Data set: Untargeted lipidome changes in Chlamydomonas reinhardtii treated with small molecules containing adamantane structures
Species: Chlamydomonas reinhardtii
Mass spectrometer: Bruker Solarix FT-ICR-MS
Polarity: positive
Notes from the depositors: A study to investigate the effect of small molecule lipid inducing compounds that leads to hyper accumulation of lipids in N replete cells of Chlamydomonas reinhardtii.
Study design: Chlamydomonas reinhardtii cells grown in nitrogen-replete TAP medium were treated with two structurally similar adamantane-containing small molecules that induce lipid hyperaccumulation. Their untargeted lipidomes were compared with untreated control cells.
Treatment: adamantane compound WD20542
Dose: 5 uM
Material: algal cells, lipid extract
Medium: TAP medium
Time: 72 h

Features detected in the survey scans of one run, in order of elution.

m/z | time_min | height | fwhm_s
767.501 | 23.23 | 2.4e6 | 9
768.502 | 23.25 | 7.8e6 | 8
919.531 | 23.25 | 6.4e6 | 13
1658.016 | 23.25 | 3.4e6 | 20
808.622 | 23.25 | 3.0e6 | 17
995.579 | 23.25 | 2.0e6 | 29
774.568 | 23.26 | 6.5e6 | 19
919.492 | 23.26 | 4.2e6 | 8
792.508 | 23.26 | 2.1e6 | 19
865.469 | 23.27 | 6.6e6 | 13
388.270 | 23.27 | 4.7e6 | 15
366.260 | 23.27 | 4.1e6 | 15
865.425 | 23.27 | 4.1e6 | 14
808.545 | 23.27 | 1.9e6 | 13
766.523 | 23.28 | 7.6e6 | 8
375.280 | 23.28 | 5.2e6 | 13
865.358 | 23.28 | 3.7e6 | 15
792.540 | 23.28 | 2.8e6 | 10
919.368 | 23.28 | 2.6e6 | 14
759.530 | 23.28 | 1.8e6 | 11
865.503 | 23.29 | 8.2e6 | 15
808.595 | 23.29 | 2.8e6 | 10
893.474 | 23.29 | 2.2e6 | 6
366.276 | 23.29 | 1.9e6 | 17
802.565 | 23.29 | 1.8e6 | 14
775.532 | 23.30 | 2.4e6 | 14
388.771 | 23.30 | 2.3e6 | 15
375.286 | 23.31 | 3.3e6 | 8
366.280 | 23.31 | 1.9e6 | 9
1940.612 | 23.32 | 4.6e6 | 17
758.578 | 23.32 | 3.3e6 | 16
904.487 | 23.32 | 2.6e6 | 8
758.465 | 23.32 | 2.0e6 | 14
891.471 | 23.33 | 5.9e6 | 4
702.513 | 23.33 | 2.2e6 | 17
1936.421 | 23.35 | 5.7e6 | 21
891.349 | 23.35 | 4.1e6 | 13
768.480 | 23.35 | 1.9e6 | 3
1940.630 | 23.36 | 4.5e6 | 5
891.411 | 23.36 | 2.8e6 | 19
891.503 | 23.37 | 8.1e6 | 14
891.445 | 23.37 | 5.3e6 | 5
758.555 | 23.37 | 4.1e6 | 15
958.575 | 23.38 | 8.0e6 | 6
1932.245 | 23.38 | 5.1e6 | 21
903.485 | 23.38 | 3.8e6 | 5
1944.822 | 23.38 | 2.9e6 | 22
963.513 | 23.39 | 3.9e6 | 22
792.554 | 23.39 | 2.8e6 | 5
1644.987 | 23.40 | 2.5e6 | 8
905.499 | 23.40 | 2.4e6 | 4
869.452 | 23.40 | 2.0e6 | 10
869.535 | 23.41 | 4.1e6 | 10
917.501 | 23.41 | 3.9e6 | 9
869.503 | 23.41 | 3.1e6 | 11
754.378 | 23.41 | 2.9e6 | 6
922.638 | 23.41 | 2.5e6 | 9
869.388 | 23.41 | 1.9e6 | 10
1928.100 | 23.42 | 4.1e6 | 8
728.427 | 23.42 | 3.4e6 | 17
838.485 | 23.42 | 3.1e6 | 4
886.476 | 23.42 | 2.8e6 | 8
1932.226 | 23.43 | 5.2e6 | 33
1940.595 | 23.43 | 4.6e6 | 33
1928.070 | 23.43 | 4.2e6 | 33
1944.789 | 23.43 | 2.9e6 | 5
812.472 | 23.43 | 1.8e6 | 8
922.522 | 23.43 | 1.8e6 | 19
377.267 | 23.45 | 4.0e6 | 7
991.547 | 23.45 | 2.4e6 | 12
1936.401 | 23.46 | 5.7e6 | 33
728.482 | 23.46 | 5.7e6 | 12
922.687 | 23.46 | 4.2e6 | 19
1606.890 | 23.46 | 3.6e6 | 3
1600.853 | 23.46 | 3.5e6 | 3
385.270 | 23.46 | 3.0e6 | 10
1645.870 | 23.46 | 2.3e6 | 6
1608.903 | 23.46 | 1.9e6 | 3
1606.535 | 23.46 | 1.9e6 | 10
813.569 | 23.46 | 1.9e6 | 7
963.555 | 23.47 | 7.9e6 | 13
1691.770 | 23.47 | 6.6e6 | 4
963.456 | 23.47 | 4.4e6 | 30
427.278 | 23.47 | 3.5e6 | 13
729.498 | 23.47 | 3.0e6 | 5
948.565 | 23.47 | 2.9e6 | 19
963.375 | 23.47 | 2.8e6 | 26
573.463 | 23.47 | 2.0e6 | 11
888.546 | 23.47 | 1.9e6 | 32
837.391 | 23.48 | 5.9e6 | 11
577.444 | 23.48 | 5.7e6 | 12
1690.473 | 23.48 | 5.7e6 | 9
756.526 | 23.48 | 5.4e6 | 18
1647.889 | 23.48 | 4.9e6 | 3
1522.960 | 23.48 | 4.6e6 | 8
812.596 | 23.48 | 3.8e6 | 13
958.578 | 23.48 | 2.9e6 | 8
418.737 | 23.48 | 2.5e6 | 10
933.545 | 23.48 | 2.5e6 | 19
288.742 | 23.48 | 2.3e6 | 12
837.453 | 23.49 | 6.6e6 | 11
1574.969 | 23.49 | 4.2e6 | 9
1674.008 | 23.49 | 3.3e6 | 12
754.395 | 23.49 | 2.5e6 | 14
845.406 | 23.49 | 2.0e6 | 9
856.561 | 23.50 | 8.1e6 | 14
1690.755 | 23.50 | 6.2e6 | 7
738.490 | 23.50 | 5.6e6 | 13
1523.054 | 23.50 | 5.1e6 | 9
427.265 | 23.50 | 4.7e6 | 11
754.600 | 23.50 | 2.9e6 | 5
922.595 | 23.50 | 2.8e6 | 16
812.528 | 23.50 | 2.4e6 | 7
573.478 | 23.51 | 2.2e6 | 11
811.585 | 23.51 | 2.0e6 | 8
1600.505 | 23.52 | 3.4e6 | 10
838.458 | 23.52 | 3.3e6 | 11
385.281 | 23.52 | 3.0e6 | 9
748.493 | 23.52 | 2.1e6 | 3
575.465 | 23.53 | 6.7e6 | 8
1517.020 | 23.53 | 4.6e6 | 9
1583.973 | 23.53 | 3.9e6 | 10
873.526 | 23.53 | 3.8e6 | 7
377.271 | 23.53 | 3.8e6 | 16
1087.458 | 23.53 | 2.8e6 | 6
377.305 | 23.53 | 2.0e6 | 11
749.528 | 23.53 | 1.9e6 | 4
747.501 | 23.54 | 4.1e6 | 9
575.429 | 23.54 | 3.9e6 | 12
1732.884 | 23.54 | 3.7e6 | 6
435.781 | 23.54 | 3.3e6 | 11
766.507 | 23.54 | 2.9e6 | 17
947.562 | 23.54 | 2.3e6 | 23
377.277 | 23.54 | 2.1e6 | 9
1510.985 | 23.56 | 8.3e6 | 9
435.763 | 23.56 | 4.9e6 | 10
871.345 | 23.56 | 4.5e6 | 11
1729.409 | 23.56 | 4.2e6 | 11
1087.415 | 23.56 | 3.5e6 | 6
1620.994 | 23.56 | 2.8e6 | 15
382.241 | 23.56 | 2.8e6 | 12
427.319 | 23.56 | 2.2e6 | 11
1645.474 | 23.56 | 2.0e6 | 10
764.412 | 23.57 | 7.3e6 | 11
1646.479 | 23.57 | 4.2e6 | 15
979.609 | 23.57 | 2.0e6 | 37
1089.539 | 23.58 | 4.0e6 | 45
747.467 | 23.58 | 2.3e6 | 5
908.443 | 23.59 | 2.1e6 | 10
947.467 | 23.59 | 1.8e6 | 13
1639.445 | 23.60 | 6.5e6 | 11
764.461 | 23.60 | 5.9e6 | 9
908.608 | 23.60 | 5.6e6 | 11
1643.776 | 23.60 | 2.8e6 | 11
820.005 | 23.60 | 2.5e6 | 9
435.819 | 23.60 | 2.2e6 | 11
1729.713 | 23.61 | 5.6e6 | 5
1785.601 | 23.61 | 3.5e6 | 6
1512.905 | 23.61 | 2.9e6 | 4
1630.958 | 23.61 | 2.9e6 | 13
776.570 | 23.62 | 3.8e6 | 5
1088.401 | 23.62 | 2.5e6 | 5
1251.805 | 23.62 | 1.8e6 | 25
1681.074 | 23.65 | 5.7e6 | 9
893.616 | 23.65 | 5.0e6 | 10
1088.538 | 23.66 | 7.1e6 | 45
1771.098 | 23.66 | 2.9e6 | 9
1646.795 | 23.67 | 3.8e6 | 5
1648.807 | 23.68 | 3.0e6 | 7
1871.948 | 23.68 | 2.1e6 | 23
751.549 | 23.70 | 5.8e6 | 19
1813.079 | 23.70 | 4.3e6 | 13
939.577 | 23.70 | 2.7e6 | 12
769.565 | 23.70 | 2.3e6 | 7
734.542 | 23.70 | 2.1e6 | 7
867.520 | 23.70 | 1.9e6 | 14
1810.424 | 23.71 | 4.1e6 | 14
1852.036 | 23.72 | 5.5e6 | 10
1851.177 | 23.72 | 3.8e6 | 9
311.546 | 23.72 | 3.3e6 | 13
233.656 | 23.72 | 2.3e6 | 12
311.538 | 23.72 | 2.3e6 | 13
917.521 | 23.72 | 2.3e6 | 6
446.805 | 23.73 | 6.5e6 | 38
467.360 | 23.73 | 3.9e6 | 12
1087.399 | 23.73 | 3.5e6 | 22
751.516 | 23.73 | 3.3e6 | 14
1809.418 | 23.73 | 3.2e6 | 14
311.530 | 23.73 | 3.1e6 | 15
1850.904 | 23.73 | 2.9e6 | 11
297.880 | 23.73 | 2.8e6 | 23
939.486 | 23.73 | 1.9e6 | 15
1809.783 | 23.74 | 5.6e6 | 12
1661.049 | 23.74 | 4.4e6 | 17
1779.719 | 23.74 | 2.6e6 | 7
768.467 | 23.74 | 1.9e6 | 17
1851.037 | 23.76 | 4.9e6 | 11
776.566 | 23.76 | 4.9e6 | 3
1618.972 | 23.76 | 4.0e6 | 10
1672.016 | 23.76 | 2.8e6 | 9
